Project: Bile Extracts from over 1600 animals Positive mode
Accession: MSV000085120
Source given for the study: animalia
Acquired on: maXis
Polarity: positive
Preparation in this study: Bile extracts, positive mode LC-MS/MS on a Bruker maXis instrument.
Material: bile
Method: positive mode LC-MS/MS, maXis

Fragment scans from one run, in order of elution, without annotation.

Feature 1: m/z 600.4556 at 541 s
strong (>30%): 226.9559 532.4718
medium (5-30%): 135.0072 158.9653 200.9559 242.8504 252.8812 285.8202 532.3772 533.4626 534.4703
weak (<5%): 134.0167 202.9992 336.3309 533.3688

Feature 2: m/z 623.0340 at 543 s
strong (>30%): 477.9840 540.0048 623.0299
medium (5-30%): 158.9671 200.9446 216.9246 226.9512 269.9492 289.9434 289.9980 290.9128 311.3091 331.9131 331.9557 336.9519 353.9449 371.9688 391.9769 393.9673 395.9750 413.9722 414.9598 415.9695 455.9729 457.9772 475.9976 478.9956 540.9920 558.0137 559.0167
weak (<5%): 227.9660 245.9415 267.9109 287.9355 309.9446 394.9635

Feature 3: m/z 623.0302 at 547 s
strong (>30%): 475.9965 477.9877 540.0081 623.0376
medium (5-30%): 158.9702 200.9596 209.9700 216.9247 226.9512 227.9560 265.9477 287.9485 288.9935 289.9481 290.9171 292.9395 311.2919 311.9435 331.9476 333.9490 340.3567 351.9594 353.9530 393.9330 393.9705 411.9875 413.9801 415.9706 455.9924 457.9933 478.9934 519.9747 539.9120 540.9774 541.0101 558.0131

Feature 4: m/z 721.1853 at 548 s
strong (>30%): 721.1837
medium (5-30%): 135.0093 158.9397 158.9649 175.9574 184.0754 200.9145 200.9579 216.9174 226.9563 242.8461 244.9712 252.8869 273.2433 310.8330 310.9331 320.8653 336.9326 364.9008 609.8768

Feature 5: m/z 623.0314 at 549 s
strong (>30%): 477.9931 540.0020 558.0190 623.0354
medium (5-30%): 158.9675 184.8935 204.9812 216.9215 218.9215 226.9546 245.9367 254.9279 284.8232 289.9321 291.9444 331.9544 336.9419 340.3560 351.9535 391.9747 393.9671 395.9642 413.9672 414.9672 415.9703 416.9373 455.9893 475.9939 477.9398 478.9818 494.0026 538.0123 539.8193 539.9077 540.9824 541.0157

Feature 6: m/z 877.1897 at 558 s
strong (>30%): 359.0578 467.1011 541.1190 542.1231 543.1229
medium (5-30%): 137.0072 200.9574 211.0260 216.9208 226.9532 336.9274 360.0564 361.0541 433.0208 433.0773 434.0725 468.0874 469.1048 544.1251 545.1112 615.1415 616.1316
weak (<5%): 139.0067 270.9740 285.0275 362.0664 435.0542 470.0880 472.9020 539.2703 541.0083 544.0699 615.0486 617.1426 619.1633 621.4434

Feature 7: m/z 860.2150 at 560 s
strong (>30%): 856.2105 857.2076 858.2040
medium (5-30%): 158.9684 216.9278 226.9532 252.8796 858.0741 860.2156
weak (<5%): 135.0086 184.8954 200.9492 244.9474 294.9318 315.0037 325.0926 336.9256 341.2197 420.8798 561.4824 855.1229 855.1857 856.0300 857.0057

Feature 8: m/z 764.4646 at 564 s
strong (>30%): 158.9680 226.9524 560.4991
medium (5-30%): 216.9188 227.9577 561.4863 562.5195
weak (<5%): 156.9974 160.9724 200.9494 284.8450 287.0241 294.9407 336.0662 526.3980 560.4020

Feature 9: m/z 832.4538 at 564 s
strong (>30%): 158.9677 226.9528
medium (5-30%): 294.9343 560.4979 561.5073
weak (<5%): 158.9216 184.0817 190.8976 200.9558 208.8820 216.9293 218.9197 226.8795 227.9566 228.9568 284.9089 294.8706 352.8868 420.8805 430.9227 502.8745 560.3445 560.4263 562.4750 583.4475

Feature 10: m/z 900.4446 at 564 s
strong (>30%): 158.9690 226.9524
medium (5-30%): 294.9321 560.4977
weak (<5%): 156.9689 159.9788 200.9530 206.8859 218.9209 227.9607 351.1971 352.8978 359.2567 362.9164 368.1066 463.1510 560.3384 561.4479 561.5042 562.4718 562.4996 621.4963

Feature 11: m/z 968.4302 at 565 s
strong (>30%): 226.9539
medium (5-30%): 158.9691 227.9586 294.9401 362.9269 430.9200
weak (<5%): 146.9830 226.8962 228.9602 326.9059 336.9255 352.8943 558.8301 560.5000 762.9860 796.7241 903.7316

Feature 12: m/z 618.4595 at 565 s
strong (>30%): 455.9844 540.0085 560.5029 561.5003
medium (5-30%): 126.0028 207.0410 212.9103 216.9316 218.9172 226.9462 255.1363 264.9355 269.9405 290.9066 311.9361 331.9523 332.9447 347.9708 373.9721 393.9754 413.9690 415.9748 455.9260 475.9852 476.0217 477.9075 477.9597 477.9919 558.0181 560.2581 562.5037 601.9846

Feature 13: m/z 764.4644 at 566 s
strong (>30%): 158.9672 226.9524 560.4969
medium (5-30%): 158.9326 159.9719 200.9582 216.9241 218.9172 228.9535 561.4548 561.5015
weak (<5%): 119.9598 162.0540 187.8931 227.9513 294.9359 362.9103 560.4008

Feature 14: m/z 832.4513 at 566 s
strong (>30%): 158.9672 226.9522
medium (5-30%): 560.4989
weak (<5%): 158.9323 184.8895 200.9507 216.9214 225.9521 226.8978 227.9567 270.9752 294.9361 295.0176 302.8948 336.9447 359.8564 430.9234 431.9397 437.2197 444.8660 560.3887 560.9539 561.2682 561.5002 652.5858 710.5118

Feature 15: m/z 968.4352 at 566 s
strong (>30%): 226.9521
medium (5-30%): 158.9705 216.9280 294.9387 362.9224 430.9072 560.4977 903.7396 904.7462
weak (<5%): 175.9575 191.0485 191.8994 192.9169 200.9479 218.9218 227.9517 228.9509 229.9619 242.9363 287.9828 295.9472 298.0082 352.8625 354.9001 420.8782 426.8574 434.9679 490.8492 492.8476 558.7688 561.4883 623.4805

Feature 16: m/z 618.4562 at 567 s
strong (>30%): 331.9599 393.9730 413.9718 476.0004 477.9917 540.0057 558.0083 560.5016
medium (5-30%): 103.0115 216.9258 218.9224 226.9513 275.2227 281.0042 286.9932 289.9467 351.9461 351.9694 352.9352 414.9542 415.9620 455.9873 477.9183 498.9893 539.5823 560.4280 561.4931

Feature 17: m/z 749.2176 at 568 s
strong (>30%): 135.0060 216.9279 226.9490 270.9809 357.0681 560.4923 709.3723 711.3657
medium (5-30%): 158.9697 167.0400 200.9574 256.9630 342.7805 359.0376 360.0343 361.0322 410.8486 612.5371 614.5441 711.3129

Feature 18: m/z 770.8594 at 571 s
strong (>30%): 226.9536
medium (5-30%): 158.9665 184.0749 216.9296 227.9358 244.9787 294.9417 362.9104 430.9099 563.5161 767.1403 768.0905 768.1730 769.1467
weak (<5%): 200.9438 221.0704 236.9515 302.9790 326.9119 430.7746 562.4851 564.4440 565.4617

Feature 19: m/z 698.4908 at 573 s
strong (>30%): 562.5169 563.5175
medium (5-30%): 158.9691 226.9507 560.5002 561.5072 564.5328
weak (<5%): 190.9207 200.9498 218.9127 226.9144 564.4161 564.4556 565.5260 645.3701 646.3845

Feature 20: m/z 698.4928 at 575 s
strong (>30%): 226.9533 560.5072 562.5139 563.5123
medium (5-30%): 158.9690 218.9216 230.9861 560.4217 561.4811 561.5157 562.4112 563.4489 564.5166
weak (<5%): 200.9695 340.3535 561.4181 562.3603 645.3635

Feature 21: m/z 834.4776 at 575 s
strong (>30%): 158.9704 226.9523
medium (5-30%): 227.9561 294.9416 362.9322 562.5176 563.5215
weak (<5%): 146.9865 177.0775 182.9035 200.9541 216.9231 218.9081 260.9594 267.9923 270.9299 295.9445 299.0421 362.9031 430.9104 557.7990 560.4377 560.5190 561.5067 562.4887 564.4919 777.4462

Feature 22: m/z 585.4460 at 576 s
strong (>30%): 585.4504
medium (5-30%): 107.9727 132.9888 158.9640 175.0417 216.9279 226.9505 243.9436 244.9783 529.4003
weak (<5%): 174.9640 176.0696 245.9900 322.8708 333.1678

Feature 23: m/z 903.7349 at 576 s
strong (>30%): 226.9544
medium (5-30%): 158.9670 294.9436 362.9284 430.9101 563.5083 623.5078 903.7421
weak (<5%): 184.8914 216.9208 226.8918 243.9549 251.1018 268.2842 321.1678 325.0046 327.2125 352.9019 363.9390 366.8913 434.2054 435.1019 494.8544 494.8912 498.9067 562.5174 599.4918 601.5253 621.4495 776.5894 835.6943 864.7416

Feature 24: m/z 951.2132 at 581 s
strong (>30%): 433.0769 467.0981 541.1198 542.1205 543.1196
medium (5-30%): 200.9567 226.9489 270.9886 342.8691 359.0558 433.0213 434.0710 435.0738 468.1076 469.0812 470.0773 507.0950 508.0863 541.0083 543.0406 544.1164 615.1271 616.1072 616.1542 617.1486
weak (<5%): 200.9334 216.9251 285.0445 336.9375 361.0533 509.1009 542.0023 545.1118 618.1302 690.1580 879.7112

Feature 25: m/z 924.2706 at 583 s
strong (>30%): 223.0626 226.9566 299.0583 355.0674 359.0250 371.0967
medium (5-30%): 158.9662 200.9612 216.9300 225.0419 239.0960 285.0147 297.0852 299.0922 300.0648 301.0379 303.0167 345.0072 352.8871 356.0672 357.0664 360.0166 361.0095 361.0422 362.9194 372.0966 373.0786 378.8674 385.9126 388.9889 429.0752 430.0826 430.9117 431.0768 582.8553 785.4766

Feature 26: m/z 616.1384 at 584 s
strong (>30%): 616.1390
medium (5-30%): 167.0589 239.1027 240.0938 241.0956 242.0959 285.0130 286.0028 287.0103 288.0103 299.0587 300.0568 301.0580 302.0568 304.0243 356.0700 357.0699 358.0710 359.0568 420.9889
weak (<5%): 158.9666 168.0591 216.9288 243.0907 270.9754 299.0082 303.0059 305.0146 306.0246 344.9866 346.9659 355.0688 375.0789 418.0403 421.9974 423.0105

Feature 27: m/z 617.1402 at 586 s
strong (>30%): 615.1457 617.1356
medium (5-30%): 135.0096 216.9251 226.9523 240.0968 241.0841 301.0605 357.0607 358.0694 615.0236
weak (<5%): 140.9643 175.9637 217.9312 218.9319 226.9258 242.0977 286.0258 305.0174 309.3231 371.1016

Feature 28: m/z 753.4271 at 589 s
strong (>30%): 685.4308 686.4351
medium (5-30%): 158.9707 200.9524 216.9203 218.9219 226.8915 226.9542 258.8240 402.9552 516.9103 559.5250 615.4733 615.5194 616.5100 685.3446 687.4232 687.4711 709.4048 751.4763

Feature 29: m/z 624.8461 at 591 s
strong (>30%): 622.0302
medium (5-30%): 158.9676 204.9736 216.9211 226.9530 413.9777 455.9676 475.9791 477.9540 477.9976 540.0084 558.0305 623.0038 623.0302
weak (<5%): 200.9517 216.8581 218.9187 248.9797 265.9434 266.9292 331.9544 340.3565 351.9535 393.9521 415.9805 457.9698 478.9706 479.0085 539.9242 541.0059 557.9996 602.0549 621.8503 622.8940 622.9338 623.3309

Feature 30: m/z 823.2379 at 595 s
strong (>30%): 226.9509 823.2368
medium (5-30%): 107.9469 158.9678 218.9238 336.9457 355.0658 361.0265 362.9139 416.9672 432.9265 523.4755 588.5075 685.3508 685.4155 686.4332 687.4617 713.4572
weak (<5%): 243.9504 256.8991 312.0444 344.8778

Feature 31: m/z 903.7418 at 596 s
strong (>30%): 226.9528 362.9319
medium (5-30%): 134.9845 135.0120 158.9671 175.0116 200.9462 292.9647 294.9402 371.7457 393.0776 404.9091 430.9021 498.9036 561.0417 574.5196 588.5313 619.4665 623.4893 652.6111 666.8439 776.6156 903.7398
weak (<5%): 216.9204 270.9737 337.1089

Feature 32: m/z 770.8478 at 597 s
strong (>30%): 226.9523
medium (5-30%): 158.9671 294.9297 362.9244 430.9170
weak (<5%): 226.8760 227.9526 228.9596 292.9541 368.8979 500.3487 507.0683 563.5242 641.5176

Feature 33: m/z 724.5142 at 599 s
strong (>30%): 588.5359 685.4376 686.4344
medium (5-30%): 216.9229 226.9533 589.5357
weak (<5%): 135.0088 200.9611 280.0180 315.0103 352.8989 360.3095 497.2740 588.3631 588.4634 685.1495 685.2819 685.8350 686.2775 687.3968 687.4539

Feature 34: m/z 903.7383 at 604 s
strong (>30%): 226.9528 362.9256
medium (5-30%): 158.9748 200.9534 216.9198 270.9794 294.9372 430.9027 498.9136
weak (<5%): 362.9987 404.9140 431.9195 623.5040 901.7555

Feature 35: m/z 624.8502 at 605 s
strong (>30%): 622.0336
medium (5-30%): 158.9693 216.9262 226.9492 455.9837 477.9908 540.0018 558.0231 623.0372
weak (<5%): 135.0115 166.9726 200.9577 218.9178 244.9228 250.9182 252.9622 274.9415 289.9488 292.9452 307.9453 331.9525 336.9183 340.3625 373.9622 393.9582 413.9467 413.9815 415.9762 435.9605 457.9851 475.9576 476.0039 541.0218 559.0343 621.7605 621.8776

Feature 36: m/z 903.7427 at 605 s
strong (>30%): 226.9545 362.9283 430.9171
medium (5-30%): 158.9663 227.9551 294.9341 298.9691 362.8561 472.9125 498.8312 498.9157 621.4739
weak (<5%): 242.9418 306.8857 336.9212 352.8995 381.3464

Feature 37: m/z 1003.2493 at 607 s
strong (>30%): 1003.2499
medium (5-30%): 226.9489 355.0674
weak (<5%): 158.9644 167.0530 172.8426 223.0673 285.0027 286.0189 297.0934 299.0666 301.0568 336.9268 337.1208 356.0228 356.0713 357.0517 359.0319 360.0170 362.9303 371.1030 372.0595 372.1011 373.0795 374.0893 403.0237 420.8772 429.0794 430.0721 430.9133 431.0693 432.0926 445.1049 446.1123 447.1196 498.9082

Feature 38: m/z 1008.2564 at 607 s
strong (>30%): 1004.2526 1005.2487 1006.2473
medium (5-30%): 226.9538 1003.2557 1008.2441
weak (<5%): 158.9657 294.9471 336.9279 362.9322 430.9194 1003.1965 1004.0111 1004.9384 1005.9169 1005.9988

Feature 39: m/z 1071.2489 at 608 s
strong (>30%): 541.1199 542.1221 543.1175 1003.2430 1004.2468 1005.2579
medium (5-30%): 226.9533 359.0561 433.0264 433.0696 434.0710 435.0770 467.0501 467.1019 468.0826 469.0991 507.0128 507.0925 508.0808 509.0829 544.1157 545.1014 581.0703 581.1163 582.0880 583.0976 615.1443 616.1326 617.1368 1003.1262 1004.1664 1006.2490 1007.2693 1008.2314
weak (<5%): 285.0296 690.1027

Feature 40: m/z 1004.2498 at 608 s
strong (>30%): 1004.2468
weak (<5%): 158.9693 223.0594 225.0524 226.9562 281.0521 299.0637 300.0633 301.0572 355.0672 356.0706 357.0610 358.0655 359.0214 360.0237 361.0214 362.9289 371.0994 372.0986 373.0948 375.0747 429.0914 430.0876 431.0811 447.1206
